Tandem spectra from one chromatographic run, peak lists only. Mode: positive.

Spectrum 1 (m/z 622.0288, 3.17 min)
strong (>30%): 622.0320
medium (5-30%): 85.0266 177.0491 180.9787 182.0910 206.9843 274.9283 317.1045 329.9634 353.9641 356.2678 371.1559 424.9861 472.1402 477.9889 549.0776 564.0622 617.6042

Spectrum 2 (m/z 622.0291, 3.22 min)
strong (>30%): 622.0252
medium (5-30%): 207.0722 212.8955 229.9245 248.9818 292.9131 295.9534 323.0329 341.0371 358.9458 383.2522 462.3793 475.9961 476.5508 477.9872 478.8318 549.1187 573.5311

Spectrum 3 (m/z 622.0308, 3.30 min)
strong (>30%): 622.0364
medium (5-30%): 121.0591 184.9952 207.0659 239.0144 309.9512 386.9478 427.3520 492.2105 515.1434 528.0222 540.0016 545.1669 551.2010 562.5751 578.5222 583.5394 606.6315

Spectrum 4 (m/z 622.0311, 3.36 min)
strong (>30%): 622.0253
medium (5-30%): 214.9926 227.9172 244.9274 291.2321 300.8810 303.1873 334.9733 340.9120 393.9686 397.9722 445.0662 449.0935 465.7367 475.1147 503.0758 540.0164 545.4775

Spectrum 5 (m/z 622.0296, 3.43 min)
strong (>30%): 622.0386
medium (5-30%): 107.0831 147.1158 210.9167 254.9032 268.0024 274.9384 275.9148 281.1734 297.0143 337.1007 392.9646 393.9971 413.9651 427.0440 474.0136 516.1737 540.0103

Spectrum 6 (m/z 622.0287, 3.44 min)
strong (>30%): 622.0264
medium (5-30%): 177.0553 245.9372 248.9336 269.9332 274.9449 281.1743 391.9812 451.1199 457.0548 469.5125 497.8018 504.0895 519.7171 535.6157 541.0067 566.4518 607.1709

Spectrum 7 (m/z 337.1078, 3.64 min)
strong (>30%): 337.1080
medium (5-30%): 85.0280 148.9631 172.1122 177.9977 189.0537 237.0274 254.9576
weak (<5%): 143.0070 169.9821 174.0671 181.9344 194.1144 219.2595 225.0110 257.1627 291.9533 329.8247

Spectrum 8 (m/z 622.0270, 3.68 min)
strong (>30%): 622.0286
medium (5-30%): 159.0036 164.9599 208.9037 243.9406 245.9404 245.9688 247.9403 289.9431 329.9565 339.2298 341.9339 435.9616 475.9626 500.8824 517.1503 540.0150 590.4643

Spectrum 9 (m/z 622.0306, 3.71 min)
strong (>30%): 622.0297
medium (5-30%): 125.9881 166.9555 245.9397 248.9158 254.9240 285.9587 291.1028 337.1824 349.9721 369.3964 439.1139 463.4048 477.9881 510.0505 529.2228 540.0124 558.0262

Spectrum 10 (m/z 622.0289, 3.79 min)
strong (>30%): 622.0283
medium (5-30%): 157.9873 247.9862 265.9230 292.9261 321.1422 353.2026 464.6843 475.9954 477.9890 493.2404 499.1317 522.0160 532.5804 537.4678 540.0053 567.0417 584.8657

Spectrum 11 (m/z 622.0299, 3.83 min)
strong (>30%): 622.0309
medium (5-30%): 137.0569 167.9415 185.0937 210.9141 229.9139 245.9359 247.9200 272.1190 293.9579 356.1194 386.0559 455.9797 466.0216 487.1275 496.1689 517.8310 540.0078

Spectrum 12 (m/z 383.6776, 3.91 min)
strong (>30%): 383.6769
medium (5-30%): 86.0948 109.0626 130.0647 199.0612 249.0605 264.1017 268.0891 268.1157 278.1325 283.0421 298.1233 298.7419 300.1502 346.6762 354.6840 375.1585 375.6779

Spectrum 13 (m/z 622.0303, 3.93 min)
strong (>30%): 622.0385
medium (5-30%): 166.0797 186.9741 233.9109 241.9370 245.9365 259.1022 265.9459 302.1541 331.9568 333.9021 371.9630 384.1290 385.1485 396.0415 489.0260 505.0653 540.0090

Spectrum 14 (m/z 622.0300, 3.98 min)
strong (>30%): 622.0320
medium (5-30%): 159.0111 173.1351 182.9746 292.9420 309.9514 322.8804 327.1463 373.9351 379.9474 434.1780 444.9047 447.9156 457.9547 475.0559 539.9865 540.0037 540.9998

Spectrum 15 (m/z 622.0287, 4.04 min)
strong (>30%): 622.0310
medium (5-30%): 243.9451 245.9335 250.9592 252.9958 281.9561 303.9577 306.9201 331.9553 349.8746 349.9657 414.0091 420.9608 457.3741 477.9845 512.4168 539.9948 540.0378

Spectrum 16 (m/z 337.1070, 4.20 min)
strong (>30%): 337.1041
medium (5-30%): 135.0023 144.9828 165.0272 236.0562 242.9965 243.0952 252.1028 253.8586 253.9209 254.9828 258.8741 274.0228 290.8835 331.2388
weak (<5%): 212.2028 233.0705 333.9115

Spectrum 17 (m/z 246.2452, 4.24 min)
strong (>30%): 246.2451
medium (5-30%): 88.0736 89.0795 161.0150 178.8958 186.0041 204.0308 228.2300

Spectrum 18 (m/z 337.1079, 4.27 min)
strong (>30%): 337.1036
medium (5-30%): 143.9959 150.0667 158.9980 177.0487 194.9866 238.9968 241.0572 243.9752 256.0907 290.8910 297.0684 308.0144 310.8801 316.9998 321.2087 329.0658 335.2222

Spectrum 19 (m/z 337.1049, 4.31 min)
strong (>30%): 337.1072
medium (5-30%): 115.9616 177.0657 199.0407 209.8167 220.9114 238.0936 241.0012 251.1822 266.9956 276.9589 294.9371 297.9102 305.9999 325.1251 326.0349 326.8369 329.0417

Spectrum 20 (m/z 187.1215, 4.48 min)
strong (>30%): 187.1233
medium (5-30%): 102.9654 105.0260 107.9509 128.0265 128.9468 146.0192 148.0118 149.0052 153.0789 154.0748 157.0178 160.1252 163.9417 167.1299 172.9856 177.0179 178.0277

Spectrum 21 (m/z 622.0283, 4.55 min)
strong (>30%): 622.0317
medium (5-30%): 196.0177 208.9647 224.9799 225.9632 245.9355 250.9152 265.9200 269.9329 356.3537 360.4208 387.2693 402.2035 455.0129 524.9775 540.0016 540.4738 563.4393

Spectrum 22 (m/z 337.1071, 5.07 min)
strong (>30%): 337.1071
medium (5-30%): 143.9987 144.0315 167.0304 172.9851 214.9153 235.1327 246.0667 249.0358 258.0007 280.1528 281.9063 295.8532 296.0922 296.9419 297.0817 305.0688 333.0443

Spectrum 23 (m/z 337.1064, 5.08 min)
strong (>30%): 337.1055
medium (5-30%): 125.0621 131.9485 200.0370 234.0308 263.0584 269.9854 287.1241 290.9419 297.9369 299.9197 302.9013 308.9942 314.1433 314.8695 315.0464 318.0713 335.2398

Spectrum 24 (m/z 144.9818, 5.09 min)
strong (>30%): 121.9656 131.9612 144.9807
medium (5-30%): 102.0535 103.0736 104.0083 122.0201 123.9633 132.9651 133.9605
weak (<5%): 104.0381

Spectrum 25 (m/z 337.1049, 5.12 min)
strong (>30%): 337.1040
medium (5-30%): 87.0709 149.0087 180.9765 228.9611 254.1077 261.0310 272.0550 303.0272 306.8715 317.1193 318.2709 335.0998
weak (<5%): 152.9297 235.1754 244.9377 290.8985 297.9617

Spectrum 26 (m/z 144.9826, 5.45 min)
strong (>30%): 121.9654 131.9617 144.9802
medium (5-30%): 102.0698 122.0205 123.9651 127.0228

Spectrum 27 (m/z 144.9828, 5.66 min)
strong (>30%): 121.9656 144.9844
medium (5-30%): 84.9602 102.9776 103.9611 118.0656 120.9604 122.0191 123.9730 126.9699 127.0830 131.9628

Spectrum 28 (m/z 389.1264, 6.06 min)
strong (>30%): 389.1261
medium (5-30%): 197.0128 359.0793
weak (<5%): 111.0780 172.0143 198.0184 227.0582 277.8569 331.0799 341.0651 342.0744 343.1010 344.0744 345.0503 360.0828 373.0892 374.1005 375.1026

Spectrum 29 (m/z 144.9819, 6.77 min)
strong (>30%): 121.9667 144.9835
medium (5-30%): 84.9621 97.9921 102.0688 122.0180 122.9760 123.9474 131.9599 133.9562

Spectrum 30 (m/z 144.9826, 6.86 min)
strong (>30%): 121.9660 131.9611 144.9829
medium (5-30%): 84.9632 98.9703 116.9652

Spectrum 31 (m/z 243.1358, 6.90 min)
strong (>30%): 243.1394
medium (5-30%): 127.0723 141.9231 151.9770 162.0118 173.9829 177.9550 187.0881 192.0378 194.9913 195.0113 195.9646 197.0961 209.9459 211.2202 217.1025 236.0629 237.1783

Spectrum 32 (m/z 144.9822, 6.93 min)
strong (>30%): 121.9655 131.9642 144.9807
medium (5-30%): 85.0364 98.9835 104.9666 122.0257 122.9645 124.1079 124.8768 131.9151 132.9501 133.9593
weak (<5%): 115.9972 123.9567

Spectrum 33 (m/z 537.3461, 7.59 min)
strong (>30%): 537.3408
medium (5-30%): 133.0909 482.1766 500.9997
weak (<5%): 137.0967 243.9363 261.1390 317.9072 364.3112 365.1557 370.8406 371.3566 379.1793 462.1424 463.2171 467.0321 489.0042 505.1425

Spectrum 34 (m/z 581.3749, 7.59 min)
strong (>30%): 581.3663
medium (5-30%): 184.1002 246.1044 297.1729 333.1027 371.1667 458.0588 488.9069 502.1260 508.0356 519.0128
weak (<5%): 215.0817 225.0877 284.8166 414.8961 524.7299 538.0863 558.1340

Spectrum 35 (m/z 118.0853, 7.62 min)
strong (>30%): 118.0865
medium (5-30%): 100.8869

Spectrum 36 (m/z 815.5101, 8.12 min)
strong (>30%): 815.5145
medium (5-30%): 249.0441 345.8733 358.0552 631.0097 730.3998 769.6040
weak (<5%): 145.0318 199.0864 262.1223 287.1479 290.9479 372.2188 434.0536 527.7399 631.7424 770.3908 771.4927

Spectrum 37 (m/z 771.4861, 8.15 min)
strong (>30%): 771.4879
weak (<5%): 91.0725 303.1522 331.1802 375.2073 421.8445 490.8895 538.0427 624.4183 658.3008 685.3796 686.3698 687.3681 730.4078 750.5132 767.5599 768.5523 769.4996

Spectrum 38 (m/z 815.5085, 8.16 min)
strong (>30%): 815.5113
medium (5-30%): 128.0473 169.0808 216.0944 243.1265 259.1239 277.9483 313.9396 812.5639
weak (<5%): 199.0925 305.8272 306.1298 331.1622 541.4730 629.8143 685.4095 729.3776 794.5083

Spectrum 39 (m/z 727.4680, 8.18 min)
strong (>30%): 727.4670
medium (5-30%): 287.1479
weak (<5%): 133.0842 211.1294 214.9949 257.1383 291.2378 303.1393 332.1760 375.2037 380.2941 390.9634 472.9688 501.1391 602.1620 641.3413 643.3610 673.9951

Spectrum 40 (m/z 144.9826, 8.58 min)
strong (>30%): 121.9657 131.9621 144.9835
medium (5-30%): 123.9638
weak (<5%): 122.0015 133.9606

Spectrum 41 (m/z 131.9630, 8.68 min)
strong (>30%): 121.9648
medium (5-30%): 75.0259 82.9234 100.9363 103.9448 113.9657 118.0397 123.9568 131.9662
weak (<5%): 103.9559

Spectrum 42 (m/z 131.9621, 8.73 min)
strong (>30%): 121.9661
medium (5-30%): 103.9473 107.9393 109.0304 113.9630 131.9621

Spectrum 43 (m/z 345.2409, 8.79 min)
strong (>30%): 345.2393
medium (5-30%): 98.9174 241.0653 251.1413 254.8850 285.0584 289.0326 298.8600 300.8625 301.9971

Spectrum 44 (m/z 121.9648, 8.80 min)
strong (>30%): 121.9626
medium (5-30%): 105.9437 112.0076
weak (<5%): 80.9298

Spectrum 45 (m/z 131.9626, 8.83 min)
strong (>30%): 121.9661
medium (5-30%): 86.0968 122.9703 131.9655

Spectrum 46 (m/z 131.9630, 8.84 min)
strong (>30%): 121.9671
medium (5-30%): 80.9311 85.9464 89.9440 103.9483 107.9398 121.9410 123.9659 131.9659
weak (<5%): 106.9459

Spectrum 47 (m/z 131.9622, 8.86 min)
strong (>30%): 121.9643
medium (5-30%): 88.9724 98.9403 103.9483 105.9425 109.9408 110.9355 117.9413 119.9333 122.9657 124.0029 126.9658 131.9595

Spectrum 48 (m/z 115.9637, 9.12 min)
strong (>30%): 80.9262 92.0020 92.9989 101.0060 115.9635
medium (5-30%): 93.9527 101.9960

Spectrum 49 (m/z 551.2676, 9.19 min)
strong (>30%): 551.2669
medium (5-30%): 176.9732 211.1273 220.9947 238.1435 239.0847 300.1417 329.3366 406.1799 420.2288 423.2118 431.2542 435.2049 436.6875 509.2687 534.2209 549.2468 549.2953

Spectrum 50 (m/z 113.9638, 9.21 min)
strong (>30%): 91.0015 100.0069
medium (5-30%): 87.9905 91.9839 92.0008 103.0112 113.9635

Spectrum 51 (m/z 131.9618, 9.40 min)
strong (>30%): 121.9660
medium (5-30%): 105.9439 111.0188 119.9370 123.9678 131.9626
weak (<5%): 98.9483 113.9612 115.9653

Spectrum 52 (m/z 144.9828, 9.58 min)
strong (>30%): 121.9665 131.9620 144.9829
medium (5-30%): 123.9650 133.9604
weak (<5%): 103.9567 122.9693

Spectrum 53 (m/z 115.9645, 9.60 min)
strong (>30%): 74.9370 83.9916 91.9997 92.9993 95.9862 102.0097 102.9440 104.0049

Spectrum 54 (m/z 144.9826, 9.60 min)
strong (>30%): 121.9661 131.9615 144.9828
medium (5-30%): 123.9637
weak (<5%): 133.9604

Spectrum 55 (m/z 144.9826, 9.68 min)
strong (>30%): 121.9656 131.9624 144.9831
medium (5-30%): 123.9649
weak (<5%): 103.9559 122.9711 133.9586

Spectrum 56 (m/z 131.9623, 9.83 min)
strong (>30%): 121.9654 131.9624
weak (<5%): 112.0177 123.9614 124.0644

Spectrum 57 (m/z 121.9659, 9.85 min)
strong (>30%): 121.9647
medium (5-30%): 82.9260 103.9558

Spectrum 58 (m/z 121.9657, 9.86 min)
strong (>30%): 121.9653
medium (5-30%): 92.9342
weak (<5%): 79.9473 80.9317 98.9419 103.9333 112.0062 112.9656

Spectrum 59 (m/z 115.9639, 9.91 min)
strong (>30%): 91.9993 92.9993 115.9647
medium (5-30%): 74.9873 82.9913 83.0067 83.9937 92.9491 101.0050 104.0062 105.0105

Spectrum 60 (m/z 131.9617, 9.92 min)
strong (>30%): 121.9668 131.9620
medium (5-30%): 88.0237 89.9404 100.0135 103.9472 123.9668

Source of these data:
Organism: Citrus sinensis
Instrument: maXis 4G
This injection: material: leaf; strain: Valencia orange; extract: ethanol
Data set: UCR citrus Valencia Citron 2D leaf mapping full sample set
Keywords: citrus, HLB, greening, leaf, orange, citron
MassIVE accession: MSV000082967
